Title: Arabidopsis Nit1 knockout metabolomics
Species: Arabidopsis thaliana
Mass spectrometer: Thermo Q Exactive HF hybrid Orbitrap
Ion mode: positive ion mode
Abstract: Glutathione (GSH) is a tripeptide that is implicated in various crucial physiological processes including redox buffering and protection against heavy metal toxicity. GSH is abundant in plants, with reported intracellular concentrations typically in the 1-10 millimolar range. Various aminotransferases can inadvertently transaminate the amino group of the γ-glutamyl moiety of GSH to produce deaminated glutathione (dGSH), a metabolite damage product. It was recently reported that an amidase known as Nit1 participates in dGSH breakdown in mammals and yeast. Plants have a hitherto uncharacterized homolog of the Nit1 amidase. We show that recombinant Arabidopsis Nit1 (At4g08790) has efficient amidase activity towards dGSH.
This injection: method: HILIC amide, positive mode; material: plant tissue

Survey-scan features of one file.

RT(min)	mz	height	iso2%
3.02	161.092	1.1e6	-
3.02	409.184	1.1e6	-
3.02	369.191	1.0e6	-
3.03	121.101	1.4e6	-
3.04	425.158	4.5e6	5
3.04	123.081	3.9e6	-
3.04	119.086	3.6e6	-
3.04	179.143	3.3e6	-
3.04	113.060	3.1e6	-
3.04	432.260	3.0e6	-
3.04	204.114	2.6e6	-
3.04	129.102	2.5e6	-
3.04	165.128	2.3e6	-
3.04	176.038	2.0e6	-
3.04	296.171	1.5e6	-
3.04	107.086	1.5e6	-
3.04	197.117	1.4e6	-
3.04	114.055	1.4e6	-
3.04	151.076	1.3e6	-
3.04	192.069	1.3e6	-
3.04	147.117	1.2e6	-
3.04	339.108	1.1e6	-
3.04	293.123	1.0e6	-
3.04	105.070	9.4e5	-
3.04	170.081	9.2e5	-
3.05	563.297	2.8e6	-
3.05	124.087	2.1e6	-
3.05	97.076	2.1e6	-
3.05	563.224	1.2e6	-
3.05	114.091	1.1e6	-
3.05	117.057	9.2e5	-
3.05	145.052	9.0e5	-
3.07	180.102	3.4e6	-
3.07	128.107	2.4e6	-
3.07	445.255	1.4e6	-
3.07	148.114	7.8e5	-
3.09	270.203	2.8e6	-
3.09	416.443	1.3e6	-
3.09	416.423	1.3e6	-
3.10	104.400	2.8e6	-
3.10	102.821	2.2e6	-
3.10	105.418	1.6e6	-
3.11	103.815	2.9e6	-
3.11	105.417	2.1e6	-
3.12	180.102	1.5e6	-
3.12	92.037	1.4e6	-
3.12	216.123	1.3e6	-
3.12	192.160	9.0e5	-
3.13	328.197	5.6e6	-
3.13	310.150	5.3e6	-
3.13	381.115	5.0e6	-
3.13	346.077	3.7e6	-
3.13	241.143	2.9e6	-
3.13	133.079	2.1e6	-
3.13	373.129	1.9e6	-
3.13	450.213	1.6e6	-
3.13	296.171	1.5e6	-
3.13	293.123	1.3e6	-
3.13	175.148	1.2e6	-
3.13	426.176	1.2e6	-
3.13	104.127	1.1e6	-
3.13	127.039	1.1e6	-
3.13	427.174	1.1e6	-
3.13	341.171	9.2e5	-
3.13	165.091	8.9e5	-
3.13	442.171	8.2e5	-
3.14	85.029	2.1e6	-
3.14	224.077	1.3e6	-
3.14	193.159	1.0e6	-
3.14	74.097	8.9e5	-
3.14	149.117	8.5e5	-
3.14	189.040	7.9e5	-
3.14	102.103	3.1e6	-
3.16	506.279	1.3e6	-
3.16	137.096	8.2e5	-
3.17	86.097	9.9e5	-
3.18	145.050	5.6e6	-
3.19	144.113	1.4e6	-
3.19	97.029	3.7e6	-
3.19	180.087	3.0e6	-
3.19	105.110	2.9e6	-
3.20	175.060	5.8e6	4
3.20	261.074	2.6e6	-
3.20	176.038	2.4e6	-
3.20	139.915	2.2e6	-
3.20	208.137	2.2e6	-
3.20	223.133	2.1e6	-
3.20	268.264	1.8e6	-
3.20	210.097	1.7e6	-
3.20	242.087	1.7e6	-
3.20	245.100	1.6e6	-
3.20	204.087	1.2e6	-
3.20	172.061	1.2e6	-
3.20	390.176	1.0e6	-
3.20	169.061	9.9e5	-
3.20	227.066	8.4e5	-
3.21	99.092	4.4e6	-
3.21	95.086	3.6e6	-
3.21	388.205	2.9e6	-
3.21	196.064	2.2e6	-
3.21	165.128	1.9e6	-
3.21	412.121	1.6e6	-
3.21	198.088	1.6e6	-
3.21	193.086	1.5e6	-
3.21	369.191	1.4e6	-
3.21	99.081	1.1e6	-
3.21	199.060	1.0e6	-
3.21	170.081	9.9e5	-
3.22	127.039	3.7e6	-
3.22	340.052	2.3e6	-
3.23	369.118	6.6e6	3
3.23	97.029	4.5e6	-
3.23	119.053	1.6e6	-
3.23	142.050	9.8e5	-
3.23	139.050	8.7e5	-
3.24	114.103	1.5e6	-
3.24	163.076	8.8e5	-
3.24	109.029	1.2e6	-
3.25	163.060	4.8e6	-
3.25	97.029	4.6e6	-
3.25	174.103	2.3e6	-
3.25	486.234	1.6e6	-
3.25	196.097	1.4e6	-
3.25	486.306	1.3e6	-
3.25	83.086	1.0e6	-
3.25	69.034	8.1e5	-
3.25	366.213	7.9e5	-
3.26	133.032	3.7e6	-
3.27	127.039	2.8e6	-
3.27	83.060	2.8e6	-
3.27	418.208	2.8e6	-
3.27	782.569	1.8e6	-
3.27	130.065	1.5e6	-
3.27	286.274	1.4e6	-
3.27	371.207	1.3e6	-
3.27	200.092	9.4e5	-
3.29	85.029	5.4e6	-
3.29	69.045	3.6e6	-
3.30	129.102	5.4e6	-
3.30	191.143	3.7e6	-
3.30	184.097	2.6e6	-
3.30	221.116	2.1e6	-
3.30	90.055	1.5e6	-
3.30	92.037	1.5e6	-
3.30	98.024	1.0e6	-
3.31	406.244	7.0e6	-
3.31	409.111	4.1e6	-
3.31	780.554	2.7e6	-
3.31	246.114	8.5e5	-
3.32	171.149	8.3e5	-
3.33	85.029	4.5e6	-
3.33	133.032	3.6e6	-
3.33	97.029	2.9e6	-
3.33	427.173	9.9e5	-
3.33	192.042	9.8e5	-
3.33	220.138	9.4e5	-
3.34	364.088	6.3e6	-
3.34	227.164	2.8e6	-
3.34	781.558	1.2e6	-
3.36	232.028	4.9e6	-
3.36	432.187	4.5e6	-
3.36	175.039	4.5e6	-
3.36	347.061	3.0e6	-
3.36	139.076	2.7e6	-
3.36	406.161	2.2e6	-
3.36	795.232	1.2e6	-
3.36	157.086	1.1e6	-
3.36	203.139	1.1e6	-
3.36	365.092	1.1e6	-
3.37	194.121	9.2e5	-
3.38	119.049	1.6e6	-
3.38	150.059	1.2e6	-
3.38	86.060	9.8e5	-
3.39	100.076	6.8e6	-
3.41	225.059	9.2e5	-
3.42	95.086	6.6e6	-
3.42	386.121	5.2e6	-
3.42	328.197	4.7e6	-
3.42	161.133	3.7e6	-
3.42	147.044	3.0e6	-
3.42	305.150	2.5e6	-
3.42	174.076	2.2e6	-
3.42	758.570	2.0e6	-
3.42	91.054	1.8e6	-
3.42	113.060	1.4e6	-
3.42	426.161	9.8e5	-
3.42	149.117	9.0e5	-
3.44	104.071	2.1e6	-
3.44	127.098	8.3e5	-
3.46	192.077	6.9e6	-
3.46	127.087	8.9e5	-
3.46	81.034	8.0e5	-
3.46	282.156	5.1e6	-
3.46	139.050	4.0e6	-
3.46	162.076	1.0e6	-
3.47	135.117	5.8e6	-
3.47	149.096	4.6e6	-
3.47	425.158	4.2e6	-
3.47	445.255	4.2e6	5
3.47	163.112	4.0e6	-
